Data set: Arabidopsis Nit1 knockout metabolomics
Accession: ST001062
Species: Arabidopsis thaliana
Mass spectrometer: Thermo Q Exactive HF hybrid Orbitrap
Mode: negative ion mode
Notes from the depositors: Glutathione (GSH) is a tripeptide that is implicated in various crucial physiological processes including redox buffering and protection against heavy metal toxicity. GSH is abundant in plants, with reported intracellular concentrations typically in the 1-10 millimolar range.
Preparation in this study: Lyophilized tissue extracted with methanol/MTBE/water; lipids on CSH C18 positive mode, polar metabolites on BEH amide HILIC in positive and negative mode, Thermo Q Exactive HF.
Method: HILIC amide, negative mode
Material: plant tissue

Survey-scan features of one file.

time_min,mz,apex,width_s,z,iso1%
1.34,226.9783,3.1e5,3,-,-
1.34,191.0014,2.8e5,2,-,-
1.34,165.0185,2.6e6,2,1,8
1.34,236.9710,7.2e5,2,-,-
1.34,132.8668,3.7e5,6,-,-
1.35,397.0892,3.4e6,2,1,16
1.35,128.9819,1.7e6,2,-,-
1.35,289.0216,7.8e5,3,1,12
1.35,243.0539,7.7e5,2,-,-
1.35,198.0556,6.4e5,2,1,20
1.35,243.1238,6.0e5,2,-,-
1.35,215.0585,5.7e5,2,-,-
1.35,242.0459,5.6e5,2,-,-
1.35,316.0829,5.1e5,2,-,-
1.35,216.0664,4.3e5,2,-,-
1.35,125.0961,4.1e5,2,-,-
1.35,234.0771,3.7e5,2,-,-
1.35,126.0186,2.8e5,2,-,-
1.36,315.0297,3.9e6,1,1,13
1.36,214.1445,2.6e6,1,-,-
1.36,138.0550,2.5e6,2,-,-
1.36,279.0910,2.1e6,2,-,-
1.36,126.9039,2.0e6,3,-,-
1.36,173.0812,1.5e6,2,-,-
1.36,177.0397,1.3e6,2,-,-
1.36,190.0538,1.3e6,2,-,-
1.36,115.0753,8.8e5,1,-,-
1.36,159.0654,8.2e5,2,-,-
1.36,155.0341,6.2e5,2,-,-
1.36,182.0453,5.9e5,2,-,-
1.36,166.0501,5.3e5,2,-,-
1.36,112.9981,4.8e5,1,-,-
1.36,125.0233,4.5e5,2,-,-
1.36,341.1794,4.2e5,1,-,-
1.36,241.1081,3.7e5,2,-,-
1.36,96.9588,3.5e5,2,-,-
1.36,390.0583,2.8e5,2,-,-
1.36,84.0077,2.8e5,1,-,-
1.36,72.9918,2.8e6,2,-,-
1.36,111.0076,9.5e5,1,-,-
1.36,261.1345,8.9e5,2,-,-
1.36,313.0568,7.9e5,2,-,-
1.36,281.1066,7.8e5,2,-,-
1.36,154.9976,7.7e5,2,-,-
1.36,283.9817,7.2e5,1,-,-
1.36,82.9529,7.1e5,2,-,-
1.36,240.0191,6.0e5,1,-,-
1.36,101.0232,5.0e5,2,-,-
1.36,231.0134,3.8e5,2,-,-
1.36,156.0293,3.4e5,2,-,-
1.36,240.0513,3.2e5,2,-,-
1.37,99.0075,3.7e6,2,-,-
1.37,207.0117,2.9e6,2,-,-
1.37,129.0182,2.2e6,2,-,-
1.37,263.0894,2.1e6,1,-,-
1.37,253.0467,1.7e6,2,-,-
1.37,145.0132,1.5e6,2,1,5
1.37,142.9976,1.4e6,2,-,-
1.37,116.0494,1.2e6,1,-,-
1.37,112.9867,1.1e6,3,-,-
1.37,246.0255,9.4e5,1,-,-
1.37,199.0065,7.3e5,2,-,-
1.37,157.0133,7.3e5,2,-,-
1.37,210.0083,6.9e5,2,-,-
1.37,71.0125,6.8e5,2,-,-
1.37,339.9967,6.1e5,2,-,-
1.37,193.0249,6.0e5,2,-,-
1.37,153.0660,5.0e5,1,-,-
1.37,85.0282,4.3e5,2,-,-
1.37,83.0126,3.3e5,2,-,-
1.37,87.0075,2.6e5,9,-,-
1.37,127.9979,2.6e5,2,-,-
1.38,340.0594,3.8e6,2,1,16
1.38,389.1245,3.5e6,2,1,23
1.38,91.0024,1.8e6,6,-,-
1.38,429.1041,1.7e6,2,-,-
1.38,288.9994,1.2e6,2,-,-
1.38,419.0757,1.1e6,2,-,-
1.38,419.1351,1.1e6,2,-,-
1.38,95.0238,1.0e6,2,-,-
1.38,383.0986,9.5e5,2,-,-
1.38,446.0944,8.1e5,1,-,-
1.38,418.0760,7.7e5,2,-,-
1.38,172.0971,7.1e5,2,-,-
1.38,281.1396,6.9e5,2,-,-
1.38,256.0464,5.7e5,3,-,-
1.38,224.0198,5.5e5,1,-,-
1.38,316.0423,5.4e5,2,-,-
1.38,242.0306,4.3e5,1,-,-
1.38,150.0187,3.7e5,2,-,-
1.38,254.0671,3.4e5,2,-,-
1.38,123.0076,3.0e5,1,-,-
1.38,223.0245,2.6e5,2,-,-
1.38,207.0506,1.8e6,2,1,6
1.38,68.9947,1.1e6,3,-,-
1.38,319.0420,5.2e5,2,-,-
1.38,325.9810,5.0e5,1,-,-
1.38,143.0340,4.8e5,2,-,-
1.38,144.0292,4.6e5,4,-,-
1.38,251.0408,4.3e5,2,-,-
1.38,100.9868,3.8e5,3,-,-
1.38,292.0233,3.3e5,2,-,-
1.38,275.0388,3.1e5,1,-,-
1.38,197.0217,2.8e5,3,-,-
1.39,245.0303,1.9e6,2,1,10
1.39,320.0625,1.2e6,5,1,13
1.39,257.0668,1.1e6,3,1,13
1.39,274.9839,1.0e6,2,-,-
1.39,308.0262,7.6e5,4,1,8
1.39,371.0598,6.6e5,4,-,-
1.39,187.8604,5.6e5,2,-,-
1.39,160.8411,5.4e5,10,-,-
1.39,162.8382,4.8e5,13,-,-
1.39,195.8103,4.6e5,2,-,-
1.39,190.9279,4.5e5,5,-,-
1.39,146.9376,4.2e5,8,-,-
1.39,189.8574,4.1e5,2,-,-
1.39,359.0236,3.2e5,1,-,-
1.39,204.0509,3.2e5,3,-,-
1.39,445.1143,2.6e5,2,-,-
1.40,205.0349,3.3e6,2,1,8
1.40,308.0626,1.4e6,2,-,-
1.40,281.0435,1.2e6,2,1,10
1.40,359.0599,5.7e5,2,-,-
1.40,190.0616,3.6e5,2,-,-
1.40,185.0449,3.1e5,1,-,-
1.40,224.8032,3.1e5,5,-,-
1.41,654.1689,8.4e5,3,1,31
1.41,116.9274,5.7e5,4,-,-
1.42,132.8670,9.3e5,2,-,-
1.42,231.9316,8.1e5,37,-,-
1.42,161.0447,7.0e5,4,-,-
1.42,65.6862,5.7e5,3,-,-
1.42,745.5037,4.2e5,7,1,40
1.42,130.0215,2.7e5,1,-,-
1.42,418.0996,7.9e5,3,1,20
1.42,73.0282,6.6e5,1,-,-
1.42,295.0825,5.5e5,4,1,13
1.42,401.1092,4.7e5,3,1,17
1.42,197.0450,3.6e5,4,1,9
1.42,744.4922,3.3e5,7,-,-
1.42,254.0154,2.9e5,3,-,-
1.42,355.1038,2.6e5,4,-,-
1.43,101.0232,1.9e6,2,1,4
1.43,111.0076,1.3e6,4,1,5
1.43,415.0492,7.0e5,5,1,12
1.43,391.0805,5.2e5,5,1,16
1.43,226.9963,4.4e5,4,-,-
1.43,281.0072,4.0e5,4,1,14
1.44,98.0236,1.9e6,2,1,4
1.44,293.0437,1.2e6,6,-,-
1.44,295.0405,3.6e5,6,1,12
1.45,115.9196,5.9e5,3,-,-
1.45,203.0193,5.0e5,4,1,11
1.45,165.0219,4.1e5,3,-,-
1.45,85.0282,3.4e5,2,-,-
1.46,91.0024,2.0e6,2,-,-
1.46,231.0145,1.1e6,3,1,8
1.46,153.0660,5.3e5,3,1,7
1.46,352.0533,1.0e6,5,1,14
1.46,145.0132,1.0e6,2,1,5
1.46,330.0081,3.7e5,3,-,-
1.47,99.0076,2.5e6,3,1,4
1.47,251.9917,2.2e6,3,1,7
1.47,219.0144,1.8e6,13,1,8
1.47,279.0108,1.1e6,4,1,10
1.47,116.9274,9.6e5,10,-,-
1.47,347.0259,9.4e5,3,1,13
1.47,236.0047,7.9e5,5,1,7
1.47,388.0301,6.5e5,5,1,16
1.47,71.0125,4.7e5,7,-,-
1.47,101.9326,3.8e5,13,1,9
1.47,155.0340,3.6e5,1,-,-
1.48,100.9324,3.5e6,11,-,-
1.48,112.9864,2.5e6,4,1,4
1.48,216.0147,1.7e6,4,1,8
1.48,113.0233,1.5e6,3,1,6
1.48,302.0268,1.3e6,3,1,11
1.48,277.1229,1.1e6,3,1,12
1.48,144.9225,1.0e6,3,-,-
1.48,115.9196,8.1e5,10,-,-
1.48,313.0998,8.0e5,3,1,12
1.48,208.9855,7.8e5,9,1,6
1.48,743.4883,7.2e5,8,-,-
1.48,157.0497,7.0e5,6,1,7
1.48,340.1186,4.6e5,3,1,14
1.48,85.0282,4.2e5,2,-,-
1.48,275.0080,3.4e5,3,-,-
1.48,127.0026,3.2e5,5,-,-
1.48,99.9246,2.7e5,7,-,-
1.49,741.4732,1.3e6,7,1,42
1.49,134.8936,3.8e5,6,-,-
1.50,329.0517,8.4e5,2,1,16
1.50,138.0550,2.9e5,4,-,-
1.50,257.8193,2.8e5,12,-,-
1.50,255.8223,2.7e5,12,-,-
1.50,117.0546,2.5e6,3,-,-
1.50,111.0440,2.3e6,3,1,6
1.50,99.0076,8.7e5,10,-,-
1.51,101.0232,1.2e6,6,-,-
